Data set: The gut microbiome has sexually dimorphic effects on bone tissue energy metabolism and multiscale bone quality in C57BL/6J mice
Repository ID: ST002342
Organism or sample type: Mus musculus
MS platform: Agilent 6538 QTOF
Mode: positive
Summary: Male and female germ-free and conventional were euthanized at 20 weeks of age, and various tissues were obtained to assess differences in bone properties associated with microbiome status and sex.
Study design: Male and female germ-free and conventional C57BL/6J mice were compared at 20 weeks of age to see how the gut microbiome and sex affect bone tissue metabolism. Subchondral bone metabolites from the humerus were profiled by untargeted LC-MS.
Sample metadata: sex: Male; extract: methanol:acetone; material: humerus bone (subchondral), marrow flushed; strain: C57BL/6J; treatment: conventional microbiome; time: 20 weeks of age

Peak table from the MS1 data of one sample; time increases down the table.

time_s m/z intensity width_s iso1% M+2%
1321 565.788 1.3e3 11 - -
1321 708.717 1.0e3 11 - -
1323 447.872 3.4e3 18 - -
1323 269.860 1.9e3 16 - -
1323 393.833 1.7e3 18 - -
1323 702.804 1.7e3 11 - -
1323 903.695 1.1e3 10 - -
1324 277.917 6.9e3 15 - -
1324 437.190 5.6e3 14 - -
1324 590.809 3.0e3 22 - -
1324 675.778 2.4e3 16 - -
1324 845.735 1.5e3 14 - -
1324 507.825 1.5e3 18 - -
1324 132.075 1.4e3 11 - -
1325 335.872 5.8e3 20 - -
1325 505.829 4.3e3 15 - -
1325 617.824 2.6e3 12 - -
1325 308.859 2.4e3 22 - -
1325 478.807 2.2e3 20 - -
1325 563.787 2.1e3 15 - -
1325 337.870 2.1e3 18 - -
1325 648.760 2.1e3 15 - -
1325 439.812 1.7e3 14 - -
1325 354.840 1.5e3 11 - -
1325 480.811 1.3e3 15 - -
1325 988.680 1.0e3 12 - -
1327 192.941 7.0e3 20 - -
1327 362.890 6.1e3 19 - -
1327 250.900 4.4e3 23 - -
1327 310.855 1.9e3 23 - -
1327 395.830 1.4e3 11 - -
1327 218.103 1.3e3 11 - -
1328 110.056 1.7e3 12 - -
1328 345.902 1.2e3 14 - -
1330 124.377 4.1e3 23 - -
1330 124.408 3.5e3 14 - -
1330 124.470 3.0e3 12 - -
1330 161.101 2.9e3 40 - -
1330 136.045 2.4e3 15 - -
1330 260.925 2.2e3 25 - -
